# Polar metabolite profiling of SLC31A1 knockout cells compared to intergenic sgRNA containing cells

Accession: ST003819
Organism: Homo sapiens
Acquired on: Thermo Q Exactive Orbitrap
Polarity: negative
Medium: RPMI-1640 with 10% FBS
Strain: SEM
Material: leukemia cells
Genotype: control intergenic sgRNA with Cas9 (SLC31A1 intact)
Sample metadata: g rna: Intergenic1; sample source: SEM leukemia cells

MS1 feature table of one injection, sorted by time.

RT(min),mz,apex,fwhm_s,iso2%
12.04,155.947,1.1e5,7,-
12.04,416.944,1.0e5,13,-
12.04,203.983,1.0e5,7,-
12.04,402.913,9.0e4,7,-
12.04,365.017,8.5e4,15,-
12.04,228.929,8.4e4,5,-
12.06,594.926,6.2e5,9,18
12.06,251.962,3.7e5,15,-
12.06,263.021,3.5e5,12,-
12.06,232.924,3.2e5,11,-
12.06,616.909,2.4e5,13,-
12.06,211.972,2.4e5,14,-
12.06,264.946,2.2e5,9,-
12.06,233.011,1.9e5,13,-
12.06,191.965,1.3e5,14,-
12.06,314.946,1.2e5,16,-
12.06,131.999,1.2e5,9,-
12.06,493.945,1.1e5,6,-
12.06,144.945,9.3e4,11,-
12.06,137.991,9.0e4,12,-
12.08,209.976,1.2e6,15,-
12.08,290.947,1.2e6,14,11
12.08,200.965,8.1e5,14,-
12.08,504.929,7.7e5,16,18
12.08,192.962,4.5e5,16,-
12.08,271.938,3.4e5,15,-
12.08,347.920,2.9e5,15,-
12.08,312.943,2.1e5,13,-
12.08,402.995,1.8e5,15,-
12.08,88.984,1.7e5,12,-
12.08,424.907,1.2e5,11,-
12.08,400.984,1.1e5,13,-
12.08,510.957,1.1e5,11,-
12.09,348.917,1.1e6,16,11
12.09,197.958,2.1e5,19,-
12.09,426.894,2.0e5,15,-
12.09,272.936,1.8e5,16,-
12.09,120.977,1.7e5,15,-
12.09,115.921,1.4e5,18,-
12.09,418.902,8.7e4,9,-
12.11,289.949,1.2e6,16,-
12.11,198.954,8.5e5,18,-
12.11,269.942,8.4e5,15,-
12.11,391.033,8.0e5,9,-
12.11,365.931,6.3e5,18,-
12.11,138.988,2.6e5,13,-
12.11,442.017,1.8e5,13,-
12.11,185.009,1.5e5,12,-
12.11,392.923,1.5e5,19,-
12.11,588.935,1.3e5,14,-
12.11,391.927,9.1e4,13,-
12.11,424.920,9.0e4,11,-
12.11,587.938,8.8e4,8,-
12.13,390.036,1.6e5,11,-
12.13,199.954,1.3e5,9,-
12.13,220.025,1.1e5,12,-
12.13,443.908,9.4e4,16,-
12.15,96.960,4.6e5,5,-
12.15,444.904,4.5e5,18,-
12.15,470.901,1.3e5,13,-
12.15,261.073,1.1e5,9,-
12.15,405.067,1.0e5,12,-
12.15,234.025,9.5e4,9,-
12.17,108.004,4.5e5,12,-
12.17,363.057,4.2e5,13,-
12.17,309.046,3.8e5,15,-
12.17,203.020,3.7e5,13,-
12.17,160.025,1.4e5,16,-
12.17,377.073,1.1e5,18,-
12.17,309.964,1.1e5,8,-
12.17,237.004,1.0e5,13,-
12.17,389.073,1.0e5,20,-
12.19,293.051,1.3e6,12,-
12.19,197.978,8.7e5,43,-
12.19,204.999,8.3e5,11,-
12.19,396.971,2.6e5,11,-
12.19,389.985,2.4e5,13,-
12.19,373.041,1.7e5,20,-
12.19,475.002,1.4e5,5,-
12.19,347.062,1.4e5,15,-
12.19,340.931,1.1e5,6,-
12.19,213.004,9.0e4,34,-
12.19,123.994,9.0e4,27,-
12.21,273.025,5.1e5,12,-
12.21,350.042,3.4e5,11,-
12.21,333.046,2.4e5,14,-
12.21,468.958,1.6e5,12,-
12.21,201.040,1.1e5,12,-
12.21,397.025,1.1e5,9,-
12.21,166.051,9.7e4,21,-
12.21,208.938,9.1e4,9,-
12.21,154.007,8.5e4,6,-
12.23,351.038,1.3e6,9,-
12.23,111.009,9.5e5,5,-
12.23,390.981,9.4e5,13,-
12.23,391.019,3.7e5,7,-
12.23,252.915,3.4e5,8,-
12.23,243.014,1.1e5,18,-
12.23,333.028,1.1e5,8,-
12.23,272.041,9.9e4,20,-
12.25,492.932,5.8e5,8,-
12.25,138.971,4.2e5,11,-
12.25,127.004,3.6e5,15,-
12.25,174.938,3.0e5,7,-
12.25,291.036,3.0e5,22,-
12.25,194.928,2.4e5,6,-
12.25,393.068,2.1e5,19,-
12.25,159.030,1.9e5,14,-
12.25,790.942,1.6e5,15,-
12.25,112.988,1.5e5,9,-
12.25,304.982,1.2e5,8,-
12.25,294.179,1.1e5,36,-
12.25,348.903,1.1e5,6,-
12.25,189.040,1.1e5,9,-
12.25,130.023,9.9e4,15,-
12.25,98.956,9.6e4,7,-
12.25,313.020,8.8e4,27,-
12.27,233.030,7.1e5,13,-
12.27,108.004,5.1e5,5,-
12.27,99.009,4.5e5,12,-
12.27,118.942,2.8e5,12,-
12.27,170.994,2.7e5,8,-
12.27,153.945,1.7e5,8,-
12.27,290.968,1.4e5,13,-
12.27,493.064,1.1e5,6,-
12.27,196.025,9.0e4,19,-
12.29,235.010,5.1e5,12,-
12.29,85.029,3.9e5,8,-
12.29,345.047,1.9e5,30,-
12.29,536.954,1.0e5,7,-
12.31,371.975,9.4e5,13,-
12.31,450.948,6.0e5,14,15
12.31,87.009,4.4e5,7,-
12.31,191.029,2.9e5,12,-
12.31,449.951,1.8e5,12,-
12.31,142.999,1.0e5,13,-
12.31,391.052,1.0e5,39,-
12.33,293.997,4.8e5,14,-
12.33,177.004,4.2e5,26,-
12.33,338.989,3.2e5,16,-
12.33,335.062,2.8e5,15,-
12.33,221.030,2.7e5,13,-
12.33,212.989,1.7e5,14,-
12.33,112.988,1.0e5,6,-
12.33,126.989,1.0e5,12,-
12.33,137.036,9.6e4,62,-
12.33,528.925,9.1e4,13,-
12.35,353.073,2.1e5,16,-
12.35,142.014,1.7e5,12,-
12.35,153.985,1.1e5,42,-
12.35,295.995,1.1e5,8,-
12.35,358.955,8.6e4,16,-
12.37,481.977,7.8e5,13,-
12.37,251.470,3.9e5,11,-
12.37,186.005,2.3e5,13,-
12.37,283.264,1.1e5,84,-
12.37,447.078,1.0e5,34,-
12.37,504.947,8.9e4,11,-
12.39,108.003,6.9e5,7,-
12.39,407.083,9.7e4,22,-
12.39,221.155,8.4e4,20,-
12.41,328.068,1.4e5,16,-
12.41,191.089,1.2e5,14,-
12.41,297.047,1.1e5,32,-
12.41,367.052,8.6e4,19,-
12.43,244.046,6.6e5,12,-
12.43,154.014,2.7e5,16,-
12.43,503.945,2.6e5,15,-
12.43,157.014,2.3e5,11,-
12.43,197.968,1.9e5,11,-
12.43,226.036,1.2e5,7,-
12.45,163.025,9.8e5,14,-
12.45,229.035,7.3e5,14,-
12.45,388.966,4.0e5,14,-
12.45,205.035,3.1e5,13,-
12.45,423.078,1.7e5,15,-
12.45,182.993,1.5e5,11,-
12.45,223.025,1.2e5,14,-
12.45,280.978,9.1e4,15,-
12.47,198.059,5.7e5,7,-
12.47,310.988,5.6e5,12,-
12.47,359.062,1.7e5,15,-
12.47,309.992,1.5e5,13,-
12.47,208.018,1.4e5,15,-
12.47,235.046,1.0e5,32,-
12.47,466.943,9.1e4,8,-
12.49,249.025,8.9e5,12,-
12.49,175.025,4.7e5,12,-
12.49,101.024,3.3e5,18,-
12.49,153.019,1.8e5,19,-
12.49,604.070,1.5e5,15,-
12.49,267.015,1.4e5,16,-
12.49,387.969,1.1e5,8,-
12.49,157.087,9.0e4,9,-
12.49,429.068,8.5e4,30,-
12.51,343.031,1.9e5,15,-
12.51,277.056,1.9e5,13,-
12.51,113.024,1.5e5,14,-
12.51,365.036,1.1e5,12,-
12.51,169.014,1.0e5,35,-
